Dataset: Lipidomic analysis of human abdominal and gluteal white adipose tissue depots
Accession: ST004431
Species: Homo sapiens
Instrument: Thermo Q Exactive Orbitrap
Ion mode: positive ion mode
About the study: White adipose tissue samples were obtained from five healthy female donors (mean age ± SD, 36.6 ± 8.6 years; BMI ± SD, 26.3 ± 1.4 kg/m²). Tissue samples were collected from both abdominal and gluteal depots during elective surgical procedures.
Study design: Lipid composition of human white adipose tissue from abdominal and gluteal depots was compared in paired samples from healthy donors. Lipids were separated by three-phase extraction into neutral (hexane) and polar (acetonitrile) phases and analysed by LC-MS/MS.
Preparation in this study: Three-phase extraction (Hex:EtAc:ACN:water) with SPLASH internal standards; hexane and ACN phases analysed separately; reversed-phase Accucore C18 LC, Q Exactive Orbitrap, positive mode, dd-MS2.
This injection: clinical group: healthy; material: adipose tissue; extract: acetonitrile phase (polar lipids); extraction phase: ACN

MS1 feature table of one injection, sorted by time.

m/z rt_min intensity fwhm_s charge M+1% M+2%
919.7164 19.75 4.6e5 19 1 60 25
1026.7943 19.75 2.8e5 11 2 174 -
815.6547 19.75 2.1e5 19 1 59 -
926.8199 19.75 1.9e5 16 - - -
369.2641 19.75 8.1e4 29 - - -
549.4884 19.75 6.5e4 53 - - -
257.1000 19.75 6.1e4 61 - - -
566.5709 19.75 5.9e4 21 - - -
285.2986 19.75 5.5e4 27 - - -
493.1231 19.80 1.1e5 856 - - -
648.4635 19.80 5.9e4 19 - - -
932.8296 19.84 2.2e5 35 1 60 -
937.7848 19.84 1.8e5 29 - - -
507.1391 19.84 9.7e4 756 - - -
953.7578 19.89 8.5e4 16 1 76 -
902.8132 19.89 7.2e4 27 - - -
263.1647 19.89 6.0e4 32 - - -
358.8546 19.89 5.4e4 29 - - -
773.6642 19.93 5.2e5 16 1 49 -
906.8239 19.93 7.1e4 43 - - -
614.5734 19.93 5.8e4 21 - - -
575.8485 19.93 5.5e4 16 - - -
340.9307 19.98 6.9e4 90 - - -
570.4377 19.98 6.7e4 59 - - -
832.2427 19.98 6.5e4 37 - - -
635.8807 20.02 5.0e4 32 - - -
922.7883 20.07 2.0e5 13 - - -
927.7433 20.07 1.8e5 13 1 70 -
839.7534 20.07 7.4e4 291 - - -
615.5799 20.07 6.2e4 45 - - -
582.8637 20.11 5.8e4 35 - - -
834.7560 20.15 4.9e5 37 1 60 -
839.7120 20.15 3.6e5 35 1 66 -
886.7890 20.15 1.7e5 16 1 65 -
891.7424 20.15 1.5e5 13 - - -
417.3020 20.15 6.2e4 91 - - -
1063.8053 20.20 2.1e5 8 2 196 -
285.2986 20.20 7.0e4 83 - - -
319.2250 20.24 5.2e4 19 - - -
737.5560 20.29 4.4e5 13 1 52 -
860.7717 20.29 3.5e5 21 1 65 -
865.7269 20.29 2.9e5 19 1 58 -
732.6008 20.29 2.5e5 13 1 43 -
371.1019 20.29 6.7e4 112 - - -
642.5329 20.29 5.7e4 24 - - -
894.8104 20.29 5.2e4 11 - - -
924.8036 20.33 2.8e5 21 1 65 -
396.9076 20.33 5.1e4 27 - - -
929.7590 20.38 2.3e5 21 1 73 -
371.3275 20.38 6.3e4 75 - - -
619.3534 20.38 6.1e4 27 - - -
585.5297 20.42 5.9e4 40 - - -
378.9012 20.46 1.1e5 773 - - -
269.1751 20.46 5.1e4 19 - - -
782.7245 20.51 3.6e5 19 1 59 -
788.6813 20.51 1.8e5 40 - - -
808.7401 20.55 4.6e5 43 1 60 -
813.6953 20.55 3.7e5 43 1 62 -
414.1838 20.55 5.1e4 24 - - -
760.5858 20.60 3.6e5 11 - - -
786.6017 20.60 3.1e5 16 - - -
891.7850 20.60 7.3e4 109 - - -
257.1000 20.60 6.6e4 21 - - -
593.5993 20.60 6.4e4 56 - - -
400.8283 20.60 6.0e4 43 - - -
383.3164 20.60 5.7e4 24 - - -
1100.8141 20.64 1.8e5 11 2 150 -
257.1369 20.64 7.5e4 562 - - -
928.8334 20.69 4.4e5 16 1 75 -
914.8184 20.69 1.1e5 11 - - -
614.5730 20.69 7.4e4 29 - - -
623.3048 20.69 6.2e4 29 - - -
575.5045 20.69 5.2e4 16 - - -
369.2641 20.73 5.8e4 29 - - -
879.8155 20.78 9.4e4 57 - - -
541.4517 20.78 6.2e4 133 - - -
903.8178 20.82 5.2e5 27 1 31 -
926.8177 20.82 2.6e5 19 1 59 -
931.7741 20.82 1.8e5 19 1 65 -
947.7303 20.82 1.6e5 24 - - -
369.4292 20.82 6.3e4 102 - - -
267.2324 20.82 6.1e4 70 - - -
341.2689 20.82 5.9e4 24 - - -
843.6848 20.87 5.0e5 16 1 58 -
769.5277 20.87 2.6e5 14 1 49 -
764.5733 20.87 1.6e5 14 - - -
549.4888 20.87 9.7e4 57 - - -
699.5976 20.87 6.8e4 144 - - -
696.5783 20.87 6.6e4 30 - - -
385.1789 20.91 1.1e5 976 - - -
325.2377 20.91 5.8e4 43 - - -
730.5853 20.96 5.0e5 16 1 46 -
713.5582 20.96 2.1e5 13 1 47 -
343.1320 20.96 1.7e5 969 - - -
566.5713 20.96 6.9e4 99 - - -
476.3305 20.96 6.6e4 195 - - -
504.3912 20.96 5.6e4 46 - - -
523.4735 21.01 6.2e4 24 - - -
295.2127 21.01 5.7e4 46 - - -
888.8033 21.05 3.6e5 16 1 66 -
1138.3234 21.05 2.7e5 11 1 109 -
893.7593 21.05 2.5e5 13 1 56 -
1139.8230 21.05 2.3e5 11 - - -
402.8252 21.05 5.9e4 38 - - -
774.2747 21.05 5.5e4 16 - - -
817.6700 21.09 1.2e5 13 - - -
261.2217 21.09 5.6e4 24 - - -
429.8443 21.14 6.3e4 38 - - -
891.7830 21.14 6.1e4 24 - - -
358.1511 21.19 8.3e4 609 - - -
867.7436 21.23 5.0e5 16 1 63 -
904.7635 21.23 6.1e4 21 - - -
729.5209 21.27 6.2e4 35 - - -
672.5271 21.27 5.6e4 30 - - -
365.2783 21.32 5.9e4 40 - - -
593.5995 21.32 5.8e4 19 - - -
372.1368 21.36 6.2e4 85 - - -
841.7274 21.41 3.5e5 43 1 57 23
836.7718 21.45 4.5e5 48 1 60 17
1175.3341 21.45 2.2e5 11 2 106 -
363.1722 21.54 5.0e4 16 - - -
930.8490 21.58 4.4e5 13 1 63 22
916.8347 21.58 1.3e5 11 - - -
845.8014 21.58 6.9e4 123 - - -
712.6094 21.58 6.5e4 19 - - -
760.5854 21.58 6.3e4 80 - - -
488.9569 21.58 6.2e4 54 - - -
294.2410 21.58 5.2e4 32 - - -
810.7554 21.63 4.1e5 19 1 53 -
815.7106 21.63 3.5e5 16 1 49 -
928.8341 21.63 2.9e5 19 1 69 -
933.7904 21.63 2.1e5 19 1 62 -
373.2957 21.63 6.8e4 253 - - -
684.6135 21.63 6.5e4 160 - - -
701.2562 21.63 6.3e4 62 - - -
289.1783 21.63 5.9e4 53 - - -
432.2816 21.67 7.3e4 626 - - -
432.9194 21.67 5.2e4 24 - - -
905.8331 21.72 5.4e5 24 1 34 -
696.5791 21.72 7.4e4 309 - - -
896.7978 21.72 7.3e4 80 - - -
518.4070 21.72 7.1e4 208 - - -
593.5996 21.72 6.6e4 16 - - -
461.3281 21.72 6.4e4 24 - - -
383.3164 21.72 6.3e4 61 - - -
659.5155 21.72 5.4e4 19 - - -
949.7459 21.76 2.2e5 11 - - -
577.5202 21.76 1.6e5 48 - - -
326.2332 21.76 7.6e4 461 - - -
724.6101 21.76 7.4e4 61 - - -
839.7534 21.76 7.2e4 423 - - -
894.8106 21.76 6.2e4 24 - - -
752.7920 21.85 6.8e4 19 - - -
267.2325 21.85 6.4e4 104 - - -
504.3911 21.85 6.0e4 16 - - -
369.2642 21.85 5.4e4 13 - - -
627.5407 21.85 5.3e4 120 - - -
342.2641 21.85 5.2e4 37 - - -
446.8888 21.89 1.2e5 821 - - -
476.3306 21.89 6.2e4 21 - - -
544.4246 21.89 6.2e4 88 - - -
635.8810 21.89 6.0e4 77 - - -
306.2432 21.89 5.5e4 13 - - -
585.5300 21.94 5.3e4 29 - - -
358.3686 22.03 6.2e4 67 - - -
406.9539 22.07 6.0e4 72 - - -
623.3052 22.12 6.6e4 293 - - -
864.8036 22.16 1.6e5 48 1 65 -
335.2212 22.16 6.4e4 61 - - -
295.2130 22.16 6.0e4 48 - - -
486.3801 22.16 5.8e4 34 - - -
845.7011 22.20 1.0e5 16 - - -
890.8200 22.29 1.9e5 16 1 62 -
895.7750 22.29 1.6e5 16 - - -
296.2308 22.29 7.3e4 227 - - -
464.8954 22.29 7.1e4 413 - - -
575.8488 22.29 6.2e4 56 - - -
964.7866 22.29 5.7e4 29 - - -
604.7919 22.34 5.1e4 18 - - -
365.2784 22.38 6.6e4 56 - - -
369.4296 22.38 6.0e4 16 - - -
588.5528 22.38 5.0e4 16 - - -
838.7882 22.42 1.4e5 48 1 54 -
843.7434 22.42 1.1e5 45 1 76 -
522.3862 22.42 6.8e4 34 - - -
552.5080 22.42 5.7e4 37 - - -
710.6308 22.42 5.6e4 35 - - -
894.8106 22.42 4.6e4 19 - - -
869.7589 22.47 1.4e5 37 1 60 -
298.2025 22.47 4.5e4 21 - - -
930.8511 22.51 2.1e5 13 1 64 -
935.8069 22.51 1.9e5 13 1 69 -
585.5300 22.56 6.4e4 30 - - -
532.8830 22.56 5.6e4 21 - - -
457.2769 22.60 5.0e4 29 - - -
832.2427 22.64 7.0e4 27 - - -
504.3913 22.64 6.3e4 61 - - -
672.5272 22.64 5.0e4 27 - - -
381.2262 22.69 5.5e4 19 - - -
376.3069 22.69 5.4e4 24 - - -
